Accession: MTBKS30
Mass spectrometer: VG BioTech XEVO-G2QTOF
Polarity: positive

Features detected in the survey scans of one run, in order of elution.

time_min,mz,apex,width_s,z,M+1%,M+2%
10.15,90.503,3.3e2,1,-,-,-
10.15,147.932,2.5e2,1,-,-,-
10.15,223.971,1.3e2,2,-,-,-
10.15,354.409,1.3e2,5,-,-,-
10.16,142.990,2.2e2,2,-,-,-
10.16,131.530,2.0e2,1,-,-,-
10.16,165.985,1.4e2,2,-,-,-
10.17,156.989,3.3e2,2,-,-,-
10.17,140.993,3.1e2,3,-,-,-
10.17,85.075,1.6e2,2,-,-,-
10.17,91.506,1.3e2,2,-,-,-
10.17,284.910,2.5e2,3,-,-,-
10.18,106.084,1.6e2,3,-,-,-
10.18,281.241,1.4e2,4,-,-,-
10.18,158.960,1.8e2,3,-,-,-
10.18,110.021,1.8e2,3,-,-,-
10.18,130.049,1.3e2,3,-,-,-
10.19,90.499,2.3e2,3,-,-,-
10.19,132.530,2.0e2,3,-,-,-
10.19,115.964,1.2e2,6,-,-,-
10.21,283.270,4.0e2,4,-,-,-
10.21,85.077,1.7e2,4,-,-,-
10.21,79.021,1.4e2,2,-,-,-
10.21,156.986,1.3e2,3,-,-,-
10.22,143.958,1.4e2,3,-,-,-
10.23,156.991,2.0e2,1,-,-,-
10.23,94.043,1.8e2,2,-,-,-
10.23,148.060,1.6e2,1,-,-,-
10.23,102.128,1.4e2,2,-,-,-
10.23,354.410,1.4e2,1,-,-,-
10.24,140.995,3.6e2,1,-,-,-
10.24,255.234,2.2e2,2,-,-,-
10.24,224.989,1.9e2,2,-,-,-
10.24,279.232,1.7e2,1,-,-,-
10.24,158.963,1.2e2,2,-,-,-
10.24,281.248,2.3e2,2,-,-,-
10.24,160.982,1.5e2,3,-,-,-
10.25,165.983,1.2e2,1,-,-,-
10.26,163.039,1.7e2,5,-,-,-
10.26,171.151,1.7e2,4,-,-,-
10.26,148.004,1.5e2,2,-,-,-
10.26,182.962,2.9e2,7,-,-,-
10.26,190.959,2.3e2,2,-,-,-
10.26,221.972,2.3e2,1,-,-,-
10.27,149.027,1.6e2,2,-,-,-
10.27,130.048,1.7e2,1,-,-,-
10.27,286.911,1.5e2,2,-,-,-
10.28,110.019,3.0e2,1,-,-,-
10.28,106.083,1.2e2,3,-,-,-
10.28,313.904,1.2e2,1,-,-,-
10.28,143.958,1.6e2,2,-,-,-
10.29,141.988,1.8e2,2,-,-,-
10.30,297.244,1.6e2,3,-,-,-
10.30,256.922,1.2e2,2,-,-,-
10.31,149.022,1.5e2,3,-,-,-
10.31,286.902,1.3e2,2,-,-,-
10.31,354.932,1.6e2,1,-,-,-
10.32,147.930,2.5e2,3,-,-,-
10.32,188.963,1.7e2,4,-,-,-
10.32,176.092,1.2e2,1,-,-,-
10.32,101.070,2.8e2,2,-,-,-
10.32,268.084,2.3e2,1,-,-,-
10.33,195.993,2.4e2,2,-,-,-
10.33,267.272,1.4e2,2,-,-,-
10.33,131.533,3.9e2,9,-,-,-
10.33,109.522,2.0e2,2,-,-,-
10.33,156.989,2.2e2,6,-,-,-
10.34,160.983,2.0e2,6,-,-,-
10.34,163.036,1.8e2,1,-,-,-
10.34,190.954,2.2e2,3,-,-,-
10.34,279.231,2.0e2,2,-,-,-
10.35,113.014,1.8e2,4,-,-,-
10.35,256.916,1.7e2,8,-,-,-
10.35,114.016,1.5e2,2,-,-,-
10.36,100.511,1.5e2,3,-,-,-
10.36,110.016,1.2e2,3,-,-,-
10.36,140.995,3.7e2,8,-,-,-
10.36,182.960,3.0e2,2,-,-,-
10.36,171.148,1.6e2,3,-,-,-
10.39,142.990,1.4e2,2,-,-,-
10.40,115.964,1.2e2,3,-,-,-
10.40,284.905,1.6e2,5,-,-,-
10.40,224.991,1.5e2,5,-,-,-
10.40,286.912,1.4e2,4,-,-,-
10.40,182.963,2.5e2,6,-,-,-
10.40,297.242,1.6e2,6,-,-,-
10.40,148.060,1.3e2,4,-,-,-
10.41,279.233,1.4e2,2,-,-,-
10.41,221.975,3.0e2,2,-,-,-
10.41,91.503,2.9e2,6,-,-,-
10.42,186.989,1.6e2,3,-,-,-
10.42,94.046,1.4e2,5,-,-,-
10.42,113.017,3.7e2,8,-,-,-
10.42,163.039,2.4e2,2,-,-,-
10.42,143.960,1.2e2,1,-,-,-
10.42,182.960,2.7e2,2,-,-,-
10.42,188.960,2.4e2,1,-,-,-
10.42,284.268,1.9e2,3,-,-,-
10.42,255.234,1.7e2,3,-,-,-
10.43,156.989,2.6e2,2,-,-,-
10.43,190.957,2.1e2,2,-,-,-
10.43,85.076,2.3e2,1,-,-,-
10.43,142.987,1.5e2,7,-,-,-
10.44,129.513,1.4e2,10,-,-,-
10.44,228.232,1.3e2,2,-,-,-
10.45,256.912,1.9e2,1,-,-,-
10.45,279.234,1.8e2,2,-,-,-
10.45,147.933,1.3e2,3,-,-,-
10.45,102.128,1.2e2,6,-,-,-
10.45,223.981,2.4e2,3,-,-,-
10.45,112.524,1.4e2,2,-,-,-
10.45,158.961,1.4e2,2,-,-,-
10.46,143.959,1.3e2,2,-,-,-
10.46,106.084,1.4e2,5,-,-,-
10.47,188.956,2.8e2,1,-,-,-
10.47,255.229,2.2e2,3,-,-,-
10.47,195.992,1.3e2,2,-,-,-
10.47,439.190,2.0e2,2,-,-,-
10.48,281.248,2.4e2,6,-,-,-
10.48,110.018,2.0e2,1,-,-,-
10.48,156.994,1.4e2,1,-,-,-
10.48,149.931,2.6e2,4,-,-,-
10.48,148.059,1.5e2,2,-,-,-
10.49,91.503,3.0e2,2,-,-,-
10.49,149.026,1.2e2,5,-,-,-
10.49,284.913,2.8e2,2,1,23,-
10.49,188.956,2.8e2,1,-,-,-
10.49,267.269,1.7e2,3,-,-,-
10.49,171.152,1.5e2,2,-,-,-
10.50,174.135,1.2e2,2,-,-,-
10.50,165.984,1.2e2,2,-,-,-
10.50,178.989,2.3e2,5,-,-,-
10.50,286.906,1.9e2,4,-,-,-
10.50,190.955,2.0e2,7,-,-,-
10.50,147.938,1.4e2,3,-,-,-
10.51,301.219,3.0e2,4,-,-,-
10.51,85.078,1.9e2,4,-,-,-
10.51,267.276,1.7e2,2,-,-,-
10.51,149.022,1.5e2,10,-,-,-
10.51,190.961,1.3e2,2,-,-,-
10.52,173.128,2.6e2,3,-,-,-
10.52,221.975,1.8e2,6,-,-,-
10.52,91.505,2.8e2,2,-,-,-
10.52,255.230,2.6e2,1,-,-,-
10.52,297.244,1.2e2,1,-,-,-
10.52,267.264,1.8e2,1,-,-,-
10.52,158.961,1.7e2,4,-,-,-
10.52,85.075,1.7e2,6,-,-,-
10.52,171.149,1.6e2,1,-,-,-
10.52,256.921,1.4e2,4,-,-,-
10.53,148.060,1.2e2,3,-,-,-
10.53,156.990,2.1e2,4,-,-,-
10.53,99.511,1.4e2,6,-,-,-
10.53,130.049,1.4e2,3,-,-,-
10.53,354.926,1.3e2,3,-,-,-
10.54,101.070,3.0e2,3,-,-,-
10.54,188.954,1.5e2,3,-,-,-
10.54,195.123,1.2e2,2,-,-,-
10.57,297.245,1.4e2,2,-,-,-
10.57,106.088,1.3e2,4,-,-,-
10.58,267.269,2.9e2,3,-,-,-
10.58,102.128,1.7e2,2,-,-,-
10.58,256.915,1.6e2,6,-,-,-
10.58,143.954,1.2e2,6,-,-,-
10.58,129.513,1.8e2,1,-,-,-
10.59,156.990,2.2e2,2,-,-,-
10.59,160.982,1.9e2,4,-,-,-
10.59,255.213,1.2e2,3,-,-,-
10.59,188.960,1.8e2,3,-,-,-
10.59,79.021,1.3e2,2,-,-,-
10.60,131.535,3.8e2,2,-,-,-
10.60,182.962,3.2e2,13,-,-,-
10.60,163.038,1.9e2,3,-,-,-
10.60,195.990,1.6e2,3,-,-,-
10.60,354.932,1.4e2,3,-,-,-
10.61,284.267,2.4e2,2,-,-,-
10.61,149.023,1.6e2,3,-,-,-
10.61,113.015,2.8e2,6,-,-,-
10.61,110.018,1.7e2,3,-,-,-
10.61,85.078,1.7e2,2,-,-,-
10.61,297.243,1.5e2,2,-,-,-
10.62,114.018,2.4e2,2,-,-,-
10.62,160.984,1.5e2,4,-,-,-
10.62,109.522,1.4e2,4,-,-,-
10.62,91.507,1.7e2,2,-,-,-
10.62,153.129,1.6e2,1,-,-,-
10.62,160.978,1.4e2,2,-,-,-
10.62,267.273,2.1e2,2,-,-,-
10.62,142.988,1.9e2,3,-,-,-
10.62,207.159,1.3e2,5,-,-,-
10.63,255.229,2.1e2,2,-,-,-
10.63,141.988,2.2e2,2,-,-,-
10.63,132.531,1.7e2,2,-,-,-
10.63,102.129,1.7e2,2,-,-,-
10.63,286.903,1.6e2,2,-,-,-
10.64,153.960,1.5e2,2,-,-,-
10.64,313.908,1.4e2,2,-,-,-
10.64,137.134,1.2e2,1,-,-,-
10.64,188.954,1.7e2,3,-,-,-
10.64,265.256,1.6e2,4,-,-,-
